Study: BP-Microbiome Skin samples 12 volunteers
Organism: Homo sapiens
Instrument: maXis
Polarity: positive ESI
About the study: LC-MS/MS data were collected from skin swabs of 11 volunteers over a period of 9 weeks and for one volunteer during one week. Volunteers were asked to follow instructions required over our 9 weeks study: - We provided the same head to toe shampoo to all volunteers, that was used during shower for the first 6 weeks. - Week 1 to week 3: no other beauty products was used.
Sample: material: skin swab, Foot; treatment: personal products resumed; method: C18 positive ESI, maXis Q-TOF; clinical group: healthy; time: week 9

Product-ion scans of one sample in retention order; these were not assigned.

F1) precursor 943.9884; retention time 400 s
- over 33%: 159.081, 222.156, 539.367, 943.986
- 8 to 33%: 155.088, 165.128, 199.096, 243.092, 269.214, 285.118, 285.162, 431.170, 439.315, 453.312, 481.398, 483.315, 514.273, 553.301, 573.391, 650.373, 808.288, 941.452

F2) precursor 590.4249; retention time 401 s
- over 33%: 81.067, 133.085, 141.080, 147.083, 147.117, 165.093, 191.105, 227.131, 233.078, 285.105, 315.171, 356.255, 371.296, 381.213, 408.211, 457.224, 493.078, 530.383, 537.374, 560.850, 573.421, 590.417

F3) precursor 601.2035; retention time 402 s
- over 33%: 601.205
- 8 to 33%: 89.058, 109.063, 121.102, 129.053, 133.088, 149.052, 153.094, 159.119, 171.097, 184.888, 199.169, 233.078, 269.155, 289.153, 301.149, 335.077, 381.099, 385.174, 509.317, 585.367, 598.795

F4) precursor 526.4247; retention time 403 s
- over 33%: 89.059, 101.065, 102.071, 111.082, 133.087, 139.118, 142.944, 147.110, 171.102, 175.114, 227.124, 241.193, 245.136, 262.928, 334.146, 338.279, 340.810, 428.252, 490.363, 507.379, 509.479, 526.425

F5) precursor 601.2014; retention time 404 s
- over 33%: 601.202
- 8 to 33%: 117.056, 118.072, 133.087, 173.107, 189.041, 211.097, 217.086, 233.078, 239.166, 302.010, 316.287, 357.206, 367.208, 381.096, 417.233, 435.324, 440.683, 441.192, 479.169, 491.257, 517.289

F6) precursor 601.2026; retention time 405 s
- over 33%: 601.208
- 8 to 33%: 117.091, 133.086, 169.163, 221.135, 233.075, 291.114, 318.703, 325.252, 329.731, 367.327, 381.095, 382.100, 389.298, 397.265, 437.376, 441.263, 479.161, 503.814, 504.345, 511.114, 524.367

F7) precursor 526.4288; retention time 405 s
- over 33%: 89.061, 97.101, 107.086, 109.066, 133.086, 134.088, 183.135, 190.076, 197.780, 221.138, 227.245, 245.139, 325.235, 328.083, 360.244, 406.302, 422.860, 507.892, 509.396, 510.409, 524.330, 524.432

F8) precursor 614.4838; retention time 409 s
- over 33%: 133.086, 597.462, 614.476
- 8 to 33%: 89.056, 105.069, 142.081, 147.115, 173.126, 177.112, 194.134, 195.144, 284.149, 295.250, 313.106, 327.205, 367.326, 383.226, 426.243, 442.797, 459.206, 532.405, 579.385

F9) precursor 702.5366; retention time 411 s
- over 33%: 702.534
- 8 to 33%: 85.094, 89.060, 97.102, 121.111, 133.085, 155.105, 177.109, 178.091, 179.130, 227.128, 229.185, 259.191, 264.218, 347.278, 397.189, 504.305, 513.201, 671.855, 672.999, 686.519, 694.964

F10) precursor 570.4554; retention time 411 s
- over 33%: 133.085, 487.361, 553.422, 570.456
- 8 to 33%: 111.115, 113.129, 175.114, 201.078, 221.141, 227.243, 255.101, 289.187, 315.187, 315.288, 325.008, 341.240, 371.225, 372.238, 429.216, 451.342, 553.491, 554.432

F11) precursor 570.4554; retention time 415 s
- over 33%: 553.430, 570.456
- 8 to 33%: 89.063, 95.056, 113.060, 133.086, 140.067, 184.218, 205.163, 308.089, 362.928, 371.232, 409.252, 448.222, 501.821, 508.783, 554.418, 554.462
- up to 8%: 85.104, 97.020, 194.944, 371.951

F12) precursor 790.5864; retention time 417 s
- over 33%: 790.585
- 8 to 33%: 99.122, 113.138, 131.066, 133.087, 135.102, 177.111, 178.213, 195.136, 221.137, 222.114, 227.125, 227.188, 295.239, 359.327, 371.180, 372.852, 438.336, 468.087, 505.283, 677.405, 773.559
